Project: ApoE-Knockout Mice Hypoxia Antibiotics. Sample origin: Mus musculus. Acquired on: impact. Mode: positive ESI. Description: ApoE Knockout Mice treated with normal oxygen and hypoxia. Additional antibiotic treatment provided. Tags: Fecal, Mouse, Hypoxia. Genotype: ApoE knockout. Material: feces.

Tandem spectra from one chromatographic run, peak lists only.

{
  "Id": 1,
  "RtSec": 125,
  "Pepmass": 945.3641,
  "mz": [126.0231,160.0432,161.0458,162.0398,191.0810,208.0659,337.2528,349.1653,350.1160,351.1204,462.2658,463.2705,464.2683,480.2757,481.2769,498.2862,499.2934,516.2974],
  "I": [41,1000,72,67,119,39,89,45,362,110,447,180,85,192,64,134,42,39]
}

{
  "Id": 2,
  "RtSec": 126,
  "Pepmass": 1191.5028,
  "mz": [337.2503,338.2520,462.2641,463.2698,464.2671,480.2759,481.2762,482.2817,498.2855,499.2901,500.3031,516.2971,517.3035,1013.5864,1014.5678,1031.5800,1032.5911,1111.5337],
  "I": [181,71,928,383,146,1000,292,84,527,187,57,169,111,113,61,78,73,61]
}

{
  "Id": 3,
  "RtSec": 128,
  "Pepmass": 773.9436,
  "mz": [126.0219,159.1171,161.1326,208.0641,319.2412,337.2527,338.2560,355.2628,356.2670,450.2670,462.2666,463.2693,464.2676,480.2772,481.2798,482.2772,498.2871,499.2910],
  "I": [405,51,44,50,59,240,46,151,46,29,502,139,34,1000,256,68,108,30]
}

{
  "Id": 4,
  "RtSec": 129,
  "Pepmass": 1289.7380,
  "mz": [126.0216,337.2518,355.2630,462.2666,463.2689,480.2772,481.2802,482.2786,483.2776,498.2875,499.2900,516.2978,517.2990,1031.5878,1032.5913,1033.5909,1034.5925],
  "I": [70,38,28,261,77,1000,305,90,29,268,83,92,37,226,142,53,23]
}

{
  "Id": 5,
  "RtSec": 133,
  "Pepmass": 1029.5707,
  "mz": [126.0220,337.2509,338.2556,460.2487,462.2661,463.2695,464.2681,478.2611,480.2768,481.2786,482.2766,496.2706,497.2733,498.2864,499.2896,514.2812,516.2970,517.2987],
  "I": [77,195,58,78,1000,269,68,132,933,261,64,164,61,496,107,72,165,48]
}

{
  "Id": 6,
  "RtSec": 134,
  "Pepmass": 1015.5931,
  "mz": [126.0218,227.1434,253.1351,319.2432,337.2518,338.2559,352.1547,462.2661,463.2690,464.2724,478.2607,480.2764,481.2789,482.2771,498.2874,499.2904,516.2975,517.2993],
  "I": [38,27,22,36,215,64,26,1000,315,136,25,494,157,41,276,65,89,26]
}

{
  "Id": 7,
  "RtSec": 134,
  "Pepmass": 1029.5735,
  "mz": [337.2531,338.2556,462.2677,463.2703,464.2681,480.2773,481.2806,482.2788,498.2875,499.2896,516.2974,517.3016],
  "I": [136,30,1000,192,36,575,112,24,295,64,126,21]
}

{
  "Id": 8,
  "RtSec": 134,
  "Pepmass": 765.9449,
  "mz": [126.0222,159.1172,199.1477,208.0639,209.1323,213.1659,227.1437,319.2425,337.2523,338.2554,462.2658,463.2679,464.2722,480.2775,481.2799,482.2784,498.2849,499.2891],
  "I": [86,34,28,53,51,33,71,79,366,69,1000,292,144,260,71,46,82,47]
}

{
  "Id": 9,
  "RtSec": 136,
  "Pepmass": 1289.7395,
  "mz": [337.2522,338.2544,462.2666,463.2703,464.2674,480.2770,481.2812,482.2771,498.2874,499.2887,500.2868,516.2982,517.3018,1013.5867,1014.5893,1031.5881,1032.5923,1033.5892],
  "I": [184,62,1000,305,96,813,268,108,728,213,96,387,117,55,56,415,275,134]
}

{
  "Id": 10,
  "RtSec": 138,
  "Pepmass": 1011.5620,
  "mz": [175.0947,209.0910,293.1653,334.0874,337.2537,352.1494,462.2653,463.2704,464.2758,478.2615,480.2751,481.2835,482.2923,496.2697,498.2896,499.2769,538.2825,560.2564],
  "I": [72,77,72,76,168,81,1000,360,66,199,261,134,93,84,189,159,76,69]
}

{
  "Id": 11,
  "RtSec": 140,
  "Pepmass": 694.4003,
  "mz": [120.0809,155.0827,157.0973,185.0927,215.1397,216.1397,226.1192,231.1160,248.1397,261.1606,276.1327,302.1702,316.1659,371.2054,372.1866,389.2187,485.2719,559.3225],
  "I": [110,70,74,132,1000,126,71,57,87,64,99,207,73,82,62,72,58,57]
}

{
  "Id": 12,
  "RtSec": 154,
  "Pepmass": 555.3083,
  "mz": [85.0292,109.0657,119.0851,126.0242,130.0505,133.1011,144.1010,159.1171,160.0452,184.0755,189.1634,201.1656,203.1799,333.2050,334.2069,375.2655,393.2819,555.3078],
  "I": [349,212,324,181,412,221,204,195,270,190,322,184,190,441,222,240,239,1000]
}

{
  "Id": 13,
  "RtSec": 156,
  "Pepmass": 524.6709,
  "mz": [106.0641,114.0369,160.0428,161.0450,163.0867,165.0898,173.0720,191.0827,201.0661,208.1078,213.0666,217.0651,241.0626,259.0713,279.1147,287.0858,333.0905,334.0951],
  "I": [357,341,1000,82,96,66,117,143,249,95,108,60,71,295,56,56,406,71]
}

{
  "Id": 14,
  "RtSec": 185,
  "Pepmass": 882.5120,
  "mz": [104.1064,184.0744,185.0787,285.2424,437.1846,450.2951,451.3006,468.3072,469.3113,470.3114],
  "I": [215,722,33,31,31,110,30,1000,220,49]
}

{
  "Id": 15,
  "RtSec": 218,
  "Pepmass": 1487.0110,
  "mz": [104.1068,184.0743,478.3297,496.3406,497.3437,498.3449,599.4396,991.6724,992.6762,993.6791],
  "I": [80,104,30,1000,250,50,42,461,229,70]
}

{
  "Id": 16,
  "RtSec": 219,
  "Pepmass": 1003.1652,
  "mz": [104.1068,105.1092,184.0744,459.2475,460.2540,461.2505,478.3299,496.3392,497.3430,498.3463,508.3392,510.3488,518.3215,519.3230,520.3282,599.4412,991.6711,992.6826],
  "I": [429,54,369,288,65,30,58,1000,336,79,30,41,911,219,64,29,121,93]
}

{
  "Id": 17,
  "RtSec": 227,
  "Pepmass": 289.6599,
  "mz": [104.1051,131.0037,136.9293,149.0132,163.0175,167.0216,180.9556,181.0251,184.0747,190.9625,192.9570,214.9419,216.9782,228.9803,237.9939,240.1001,258.0393,270.9677],
  "I": [391,213,181,394,178,470,205,178,1000,289,194,231,341,341,173,333,155,176]
}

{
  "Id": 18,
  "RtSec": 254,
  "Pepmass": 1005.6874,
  "mz": [104.1067,146.9804,184.0742,185.0776,258.1053,341.3081,487.2778,488.2863,506.3468,523.3752,524.3694,525.3739,526.2889,526.3704,527.2945,546.3492,547.3622,897.4773],
  "I": [61,32,1000,62,25,25,28,32,27,34,386,185,74,50,24,88,34,24]
}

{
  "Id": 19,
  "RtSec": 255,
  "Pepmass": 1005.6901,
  "mz": [86.0922,104.1063,124.9902,143.0304,146.9816,176.9254,184.0735,186.0840,301.2156,341.3085,464.3113,465.2358,524.3174,524.3687,525.3752,526.2092,526.2894,527.2857],
  "I": [42,87,41,44,40,44,1000,43,38,43,40,97,63,658,180,38,265,62]
}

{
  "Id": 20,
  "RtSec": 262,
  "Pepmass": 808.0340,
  "mz": [86.0939,104.1063,105.1074,146.9807,184.0743,341.3067,487.2802,488.2825,489.2881,506.3600,524.3710,543.3370,543.8529,546.3502,547.3544,548.3613,805.0214,805.5256],
  "I": [70,674,80,63,120,102,1000,252,66,57,55,84,55,893,265,80,53,62]
}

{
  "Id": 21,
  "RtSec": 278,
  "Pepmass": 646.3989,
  "mz": [165.0917,166.0966,181.0111,199.0213,468.3542,469.3646,470.3679,471.3705,627.3843,646.3987],
  "I": [56,24,24,155,26,1000,374,75,28,50]
}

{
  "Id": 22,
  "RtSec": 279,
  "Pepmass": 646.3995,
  "mz": [165.0922,181.0100,187.0725,199.0216,451.3541,469.3648,470.3672,471.3728,627.3854,628.3866,646.3973],
  "I": [53,26,21,151,20,1000,367,65,45,27,61]
}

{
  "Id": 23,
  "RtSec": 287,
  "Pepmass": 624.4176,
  "mz": [165.0920,166.0950,331.9556,393.9700,413.9782,455.9855,475.9930,477.9889,540.0055,541.0092,558.0151,622.0286],
  "I": [343,46,25,47,28,49,43,86,144,23,46,1000]
}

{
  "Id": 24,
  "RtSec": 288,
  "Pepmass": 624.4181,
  "mz": [165.0917,166.0950,331.9530,393.9710,413.9791,415.9732,455.9890,475.9943,477.9892,540.0076,541.0081,558.0176,622.0289],
  "I": [348,40,31,33,25,26,48,36,71,153,31,57,1000]
}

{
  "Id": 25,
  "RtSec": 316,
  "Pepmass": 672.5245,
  "mz": [86.0960,89.0572,90.0579,108.0868,116.0824,125.0001,133.0841,134.0889,177.1142,184.0732,185.0742,194.1507,218.1575,268.2686,293.0908,340.2859,459.2748,460.2899],
  "I": [65,56,56,51,56,59,140,54,123,1000,67,54,89,53,56,53,56,65]
}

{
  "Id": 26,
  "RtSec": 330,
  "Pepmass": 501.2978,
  "mz": [120.0879,125.0081,188.0097,207.9851,222.9699,366.6841,428.1962,501.2983],
  "I": [46,36,41,44,35,48,35,1000]
}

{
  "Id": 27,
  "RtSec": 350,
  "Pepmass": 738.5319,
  "mz": [89.0572,101.0961,109.0934,126.0208,184.0742,185.0756,186.0780,218.1670,243.1732,337.2539,338.2668,355.2607,356.2672,462.2684,463.2642,480.2781,481.2840,735.5157],
  "I": [67,68,94,214,1000,153,231,68,100,259,135,165,87,118,87,120,92,107]
}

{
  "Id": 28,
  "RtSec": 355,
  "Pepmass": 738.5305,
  "mz": [97.1017,126.0233,146.9801,161.1367,175.1557,177.1249,184.0739,185.0757,208.0613,227.1423,309.2581,337.2532,355.2603,439.2353,462.2663,479.3252,480.2755,498.2943],
  "I": [45,316,118,45,44,52,1000,106,87,46,48,179,53,45,104,55,170,41]
}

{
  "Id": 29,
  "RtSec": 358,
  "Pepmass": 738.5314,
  "mz": [126.0210,133.1054,161.1334,184.0742,185.0784,186.0799,208.0594,215.1468,264.2665,337.2505,338.2566,355.2616,462.1954,462.2667,480.2774,481.2860,559.4607,735.5681],
  "I": [280,84,108,1000,324,84,89,83,81,270,118,172,91,146,189,94,103,86]
}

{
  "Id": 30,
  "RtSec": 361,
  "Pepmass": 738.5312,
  "mz": [125.0006,126.0213,127.0270,149.1341,167.0316,184.0744,185.0784,186.0782,208.0694,288.1326,297.2923,309.2525,316.1672,319.2453,337.2531,355.2641,462.2702,480.2808],
  "I": [83,295,113,66,57,1000,201,120,114,55,59,81,61,90,342,296,159,223]
}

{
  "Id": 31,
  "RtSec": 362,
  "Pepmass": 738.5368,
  "mz": [87.0986,97.0645,125.0027,126.0222,127.0179,146.9798,159.1211,175.1078,184.0735,185.0782,186.0805,208.0599,225.1580,337.2523,355.2652,462.2701,480.2764,481.2840],
  "I": [65,79,83,248,77,140,76,82,1000,73,171,93,65,129,252,129,126,144]
}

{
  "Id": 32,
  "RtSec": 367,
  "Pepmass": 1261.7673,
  "mz": [126.0551,138.0577,144.0662,168.0641,184.0770,186.0773,187.0802,204.0882,205.0911,305.9385,366.1398,367.1421,368.1487,554.5096,555.5296,572.5294,573.5146,780.5585],
  "I": [41,60,139,91,61,405,67,788,134,26,1000,240,35,25,27,45,37,31]
}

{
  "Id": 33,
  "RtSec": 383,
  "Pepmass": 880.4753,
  "mz": [121.1048,149.1317,167.1423,184.0706,263.2369,267.0047,268.0020,283.9954,286.0015,303.9777,305.7153,305.9828,306.9800,319.2638,575.5061,605.5502,780.5338,880.4749],
  "I": [64,98,64,155,64,71,98,107,64,100,65,1000,204,71,89,93,73,265]
}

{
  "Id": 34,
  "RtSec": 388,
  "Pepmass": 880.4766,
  "mz": [95.0870,115.0741,184.0727,215.1391,268.0035,283.9483,283.9973,303.9869,305.9803,306.9442,306.9814,321.2773,323.0167,478.3273,566.1760,577.4998,809.6447,880.4717],
  "I": [81,71,101,64,99,73,70,71,1000,77,106,81,70,73,81,103,66,211]
}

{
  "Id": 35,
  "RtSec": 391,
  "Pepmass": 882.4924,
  "mz": [104.1117,146.9824,184.0767,283.0094,305.9815,306.8828,306.9833,307.9813,451.2870,453.2266,458.2429,603.5449,779.5471,810.4099,880.4069,880.4590,880.5684,882.4926],
  "I": [95,87,134,78,1000,80,160,206,85,92,80,87,107,87,80,109,104,172]
}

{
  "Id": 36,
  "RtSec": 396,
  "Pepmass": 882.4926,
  "mz": [104.1029,121.0953,133.0649,137.1362,149.0929,177.0962,201.1865,289.9915,305.9804,306.9798,323.1720,515.3310,538.2095,735.4469,782.5640,801.4443,880.4829,880.9412],
  "I": [81,99,81,104,89,99,89,128,1000,297,89,83,86,130,96,86,146,89]
}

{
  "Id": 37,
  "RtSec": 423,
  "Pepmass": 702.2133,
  "mz": [167.0565,184.0730,223.0641,225.0441,281.0504,285.0102,297.0811,299.0627,300.0613,303.0202,341.0166,355.0699,356.0700,357.0676,359.0264,360.0288,371.1007,429.0886],
  "I": [218,331,461,268,141,292,129,597,185,167,158,1000,359,231,479,169,273,244]
}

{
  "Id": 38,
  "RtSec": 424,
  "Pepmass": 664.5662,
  "mz": [107.0892,117.0887,136.0706,184.8908,194.1147,202.1280,250.2549,264.2697,311.3045,313.2716,329.1742,430.2631,495.2710,600.5648,601.5528,648.6537,661.9598,664.5671],
  "I": [86,107,86,131,107,86,81,113,97,97,84,97,107,141,173,92,94,1000]
}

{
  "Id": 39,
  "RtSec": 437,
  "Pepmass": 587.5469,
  "mz": [146.9118,166.9211,247.1926,361.3577,365.1302,393.9737,558.0226,559.0185,585.5215,587.5438],
  "I": [97,79,100,89,89,94,105,52,55,1000]
}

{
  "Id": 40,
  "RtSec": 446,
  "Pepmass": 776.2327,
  "mz": [167.0549,223.0639,225.0437,285.0097,297.0830,299.0604,300.0625,341.0172,355.0701,356.0723,357.0680,359.0291,360.0266,361.0226,371.1030,372.0992,373.0846,429.0886],
  "I": [157,446,161,263,157,506,183,151,1000,354,290,580,161,172,374,190,203,269]
}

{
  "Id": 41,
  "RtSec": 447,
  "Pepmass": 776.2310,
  "mz": [167.0562,184.0729,223.0650,225.0444,281.0519,285.0101,299.0630,300.0610,303.0213,341.0172,355.0697,356.0721,359.0285,360.0295,371.1017,372.1048,373.0822,429.0884],
  "I": [195,160,548,227,187,306,770,179,178,203,1000,333,631,211,265,170,281,287]
}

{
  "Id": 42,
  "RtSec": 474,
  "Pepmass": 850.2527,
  "mz": [167.0551,223.0655,224.0691,281.0489,285.0094,299.0630,341.0196,355.0710,356.0711,357.0699,359.0299,360.0278,371.1000,372.0983,373.0857,415.0317,429.0911,430.0858],
  "I": [131,420,186,251,163,467,115,1000,360,211,545,168,381,233,269,150,280,193]
}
